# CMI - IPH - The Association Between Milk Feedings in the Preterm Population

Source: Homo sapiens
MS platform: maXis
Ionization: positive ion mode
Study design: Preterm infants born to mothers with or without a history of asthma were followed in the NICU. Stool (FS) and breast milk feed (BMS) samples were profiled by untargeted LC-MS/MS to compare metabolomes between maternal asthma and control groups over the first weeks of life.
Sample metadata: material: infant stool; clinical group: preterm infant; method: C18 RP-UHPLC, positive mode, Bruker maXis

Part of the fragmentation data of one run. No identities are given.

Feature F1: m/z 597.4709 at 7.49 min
strong (>30%): 89.0622 133.0889 177.1165 375.1504 595.2651
medium (5-30%): 85.1042 87.0471 99.1191 117.0942 134.0927 183.2156 318.2135 355.2898 473.2248 548.3634
weak (<5%): 71.0867 125.1354 127.1507 178.1211 221.1425 261.1169 296.1980 311.2624 376.1545 396.3783 474.2304 594.4019 595.3892

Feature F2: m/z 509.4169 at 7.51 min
strong (>30%): 89.0625 133.0895 177.1160
medium (5-30%): 71.0881 85.1047 117.0936 134.0940 149.0644 183.2146 195.0928 296.1953 327.2090
weak (<5%): 87.0470 90.0654 97.1046 99.1190 113.1344 123.0451 123.0830 135.1024 157.0186 221.1410 239.1566 274.1808 283.1838 433.2048 441.1674 507.3347

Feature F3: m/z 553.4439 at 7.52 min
strong (>30%): 89.0623 133.0897 177.1166
medium (5-30%): 71.0882 85.1044 90.0650 105.0360 109.1035 117.0938 123.0433 134.0931 141.1653 163.0786 183.2145 221.1438 239.1556 337.2115 340.2239 365.1499 435.1891 504.3335 551.3408
weak (<5%): 113.1346 195.1259 196.0908 237.1203 318.2148 340.7319

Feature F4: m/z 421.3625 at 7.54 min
strong (>30%): 152.9981 162.9825 180.9938
medium (5-30%): 89.0624 133.0890 134.9873 199.0046
weak (<5%): 85.1033 177.1140 181.9971 237.0579 239.1553

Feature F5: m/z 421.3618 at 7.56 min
strong (>30%): 152.9983 162.9828 180.9938
medium (5-30%): 85.1038 89.0620 133.0895 134.9869 181.9975 199.0033 237.0564
weak (<5%): 71.0893 109.1050 171.0084 177.1158 239.1520 311.1321 419.2483 419.3225

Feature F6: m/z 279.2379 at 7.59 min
strong (>30%): 67.0570 79.0565 81.0721 95.0887 109.1036 123.1199
medium (5-30%): 82.0751 91.0569 93.0712 105.0720 107.0883 110.1067 117.0731 121.1039 123.0845 131.0878 135.1200 137.1348 145.1037 147.1201 149.0261 149.1343 161.1360 163.1523 187.1518 191.0875 243.2155 279.2404

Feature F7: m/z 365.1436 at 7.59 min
strong (>30%): 335.1963 365.1426
medium (5-30%): 105.0357 145.0206 209.0889 243.1015 277.1055 305.1447 317.1865 318.1936
weak (<5%): 145.1055

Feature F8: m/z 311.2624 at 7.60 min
strong (>30%): 105.0358 149.0628
medium (5-30%): 101.0827 119.0875 150.0668 181.0865 251.1271 303.1938 304.1936 309.1718 311.2639

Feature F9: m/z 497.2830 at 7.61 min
strong (>30%): 497.2821
medium (5-30%): 395.2141 441.2188
weak (<5%): 89.0615 123.0456 179.0742 193.0874 195.0944 209.0810 251.1284 261.1135 265.1440 285.1786 293.1424 294.1451 295.1554 303.1910 311.0826 339.1492 367.1454 367.2173 368.2190 385.1562 396.2134 423.2080 442.2238 443.2218 443.3459

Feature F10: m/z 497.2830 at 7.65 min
strong (>30%): 497.2823
medium (5-30%): 89.0634 123.0437 123.0846 133.0908 138.0677 177.1112 179.0722 195.0902 237.1149 251.0967 251.1310 261.1179 295.1603 303.1917 395.2121 433.2045 441.2217 495.2713
weak (<5%): 137.0972 165.0581 267.1628 283.1804 295.0871 319.1921 367.1390 367.2180 441.3319

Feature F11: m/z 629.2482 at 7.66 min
strong (>30%): 261.1151 409.1352 629.2491
medium (5-30%): 262.1191 325.2050 410.1395 507.2086
weak (<5%): 89.0621 105.0366 123.0448 133.0894 139.0768 155.0832 163.0794 177.1169 189.0221 197.0819 221.1414 243.1047 287.0948 319.1947 326.2126 337.1100 365.1491 385.1725 411.1417 508.2170 627.4279

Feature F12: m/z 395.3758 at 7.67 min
strong (>30%): 105.0730 131.0887 133.1043 145.1042 147.1204 159.1206 395.3761
medium (5-30%): 81.0724 91.0567 93.0724 95.0884 107.0880 109.1038 117.0726 119.0888 121.1043 123.1200 135.1194 143.0880 149.1363 157.1050 160.1244 161.1358 173.1362 185.1361 187.1520 199.1529 213.1683

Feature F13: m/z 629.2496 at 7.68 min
strong (>30%): 261.1151 409.1358 629.2482
medium (5-30%): 89.0620 133.0894 177.1173 262.1197 325.2067 337.1141 410.1361 507.2098
weak (<5%): 123.0442 137.0629 149.0633 164.0826 178.1173 189.0205 195.0974 197.0816 287.0964 323.1487 326.2074 335.2011 355.2872 365.1481 415.2652 508.2124 611.4874

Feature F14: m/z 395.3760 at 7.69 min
strong (>30%): 95.0878 105.0725 133.1042 145.1040 147.1201 159.1208 395.3760
medium (5-30%): 81.0723 91.0579 93.0728 107.0884 109.1043 117.0726 119.0893 121.1039 123.1206 131.0882 137.1350 143.0882 146.1073 157.1040 160.1225 161.1371 173.1361 185.1377 187.1515 199.1531 213.1675

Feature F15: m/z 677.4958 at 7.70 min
strong (>30%): 677.4954
medium (5-30%): 337.1123 365.1453
weak (<5%): 123.0442 123.0838 255.1257 291.2361 338.1150 366.1458 675.4102 675.4739

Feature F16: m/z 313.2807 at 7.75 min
strong (>30%): 105.0361 149.0632
medium (5-30%): 95.0876 109.1038 150.0681 313.2811
weak (<5%): 81.0728 85.1026 106.0390 123.0823 131.0029 181.0878

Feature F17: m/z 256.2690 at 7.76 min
strong (>30%): 256.2675
medium (5-30%): 88.0788 97.1046 102.0938 116.9754 148.9750 149.9482 151.9440 190.0045
weak (<5%): 83.0844 92.9662 95.0895 107.0890 121.1039 123.0861 127.9662 131.0035 133.1018 139.0775 149.1347 157.9779 158.9848 163.0784 164.9842 166.9875 168.9867 191.9970 213.0391

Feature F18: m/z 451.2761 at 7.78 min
strong (>30%): 451.2765
medium (5-30%): 395.2122
weak (<5%): 89.0617 97.0659 121.0651 123.1191 133.0886 145.1043 163.0748 191.1091 195.0910 197.0147 205.1619 209.0811 233.1558 239.0947 239.1519 321.1368 339.2239 396.2152 448.2791 449.2582 449.3461

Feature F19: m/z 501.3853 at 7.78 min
strong (>30%): 501.3860
medium (5-30%): 499.3862
weak (<5%): 74.0991 93.0744 95.0879 109.1036 115.0773 123.0435 123.0834 133.0870 137.0616 137.0958 149.0622 154.0877 160.9930 167.0752 179.0706 179.1079 181.0894 195.0972 197.0823 237.1159 255.1257 261.1156 267.1264 295.1558 498.3734 499.2603

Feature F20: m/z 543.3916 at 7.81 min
strong (>30%): 117.0937 123.0448 133.0898 175.1380 267.1294 313.2057 331.2188 337.1134 371.2456 389.2547 447.3038 505.3414 506.3456 543.3986
medium (5-30%): 97.0676 99.0830 137.0620 165.0554 181.0907 193.0871 197.0826 209.0834 233.1757 255.1231 255.1607 390.2643 448.3076 541.3961

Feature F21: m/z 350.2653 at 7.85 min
strong (>30%): 131.0043 149.0151 313.2106 331.2222
medium (5-30%): 112.0299 121.0358 167.0265 223.0542 231.1480 295.2025 314.2147 332.2255
weak (<5%): 81.0718 95.0885 99.0239 105.0361 107.0930 109.1022 112.9923 134.9980 135.0828 145.1057 175.0334 291.1253 313.2824 315.2144

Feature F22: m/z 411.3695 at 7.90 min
strong (>30%): 411.3705
medium (5-30%): 123.0828 157.1024 163.1524 221.1211 249.1158

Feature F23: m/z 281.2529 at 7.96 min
strong (>30%): 81.0713 83.0878 93.0722 95.0879 97.1037 105.0717 107.0875 109.1036 119.0884 133.1036 147.1196
medium (5-30%): 69.0726 79.0574 91.0563 97.0674 121.1036 123.0822 123.1194 135.1190 149.1345 151.1147 151.1508 161.1361 163.1518 165.1292 175.1511 189.1664 245.2306

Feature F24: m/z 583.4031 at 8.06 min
strong (>30%): 583.4030
weak (<5%): 99.0813 115.0760 117.0947 123.0445 125.0575 139.0856 175.1366 181.0857 195.0931 209.0847 211.0990 255.1269 273.1709 281.1811 295.1570 335.1850 337.1097 337.2126 338.1118 389.2582 447.3030 505.3476 580.3839 580.8926 581.2904 581.3331 581.3668

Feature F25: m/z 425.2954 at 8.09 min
strong (>30%): 425.2953
medium (5-30%): 99.0453 105.0734 109.1041 121.0656 123.0441 123.0829 123.1156 141.0202 152.9944 162.9824 177.0933 179.0724 180.9935 195.1023 209.0809 223.0985 235.0994 237.1203 281.1073 295.1559 423.2534

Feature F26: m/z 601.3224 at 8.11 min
strong (>30%): 315.1032 601.3219
medium (5-30%): 179.0712 259.0392 316.1064 471.1835 499.2519 501.2671 527.2479 528.2515 545.2584
weak (<5%): 159.0213 177.0324 180.0736 197.0823 215.0475 260.0429 333.1129 369.1165 371.1284 425.1749 427.1912 443.1889 445.2048 472.1870 500.2549 502.2700 546.2625

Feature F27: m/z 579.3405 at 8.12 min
strong (>30%): 180.9931 235.0046 262.9998
medium (5-30%): 152.9979 162.9821 199.0029 216.9937 219.0089 237.0567 244.9891 264.0034 319.0638 375.1280 449.2011
weak (<5%): 134.9863 145.0080 181.9967 188.9978 191.0135 207.0096 236.0080 275.0728 281.0092 291.0686 293.1196 337.0761 393.1377

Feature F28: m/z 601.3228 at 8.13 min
strong (>30%): 315.1028 601.3222
medium (5-30%): 179.0714 259.0393 316.1065 443.1894 471.1843 499.2528 500.2557 501.2669 527.2482 528.2513 545.2597 546.2609
weak (<5%): 159.0211 177.0325 180.0746 197.0828 213.0336 215.0491 241.0282 260.0427 287.1085 333.1145 369.1147 427.1973 445.2049 472.1892

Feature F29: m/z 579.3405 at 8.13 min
strong (>30%): 180.9930 235.0047 263.0001
medium (5-30%): 152.9973 162.9826 199.0040 216.9938 219.0096 237.0566 244.9891 264.0032 319.0630 393.1381
weak (<5%): 134.9876 145.0070 181.9966 188.9986 191.0142 207.0089 236.0077 275.0730 281.0122 291.0681 293.1193 320.0665 337.0722 375.1279 449.2011

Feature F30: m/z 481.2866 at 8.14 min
strong (>30%): 481.2845
medium (5-30%): 109.1034 179.1099 195.0983 295.1581 425.2275 426.2258 479.2760
weak (<5%): 123.0436 123.0816 155.0747 293.1369 479.2346 479.3625
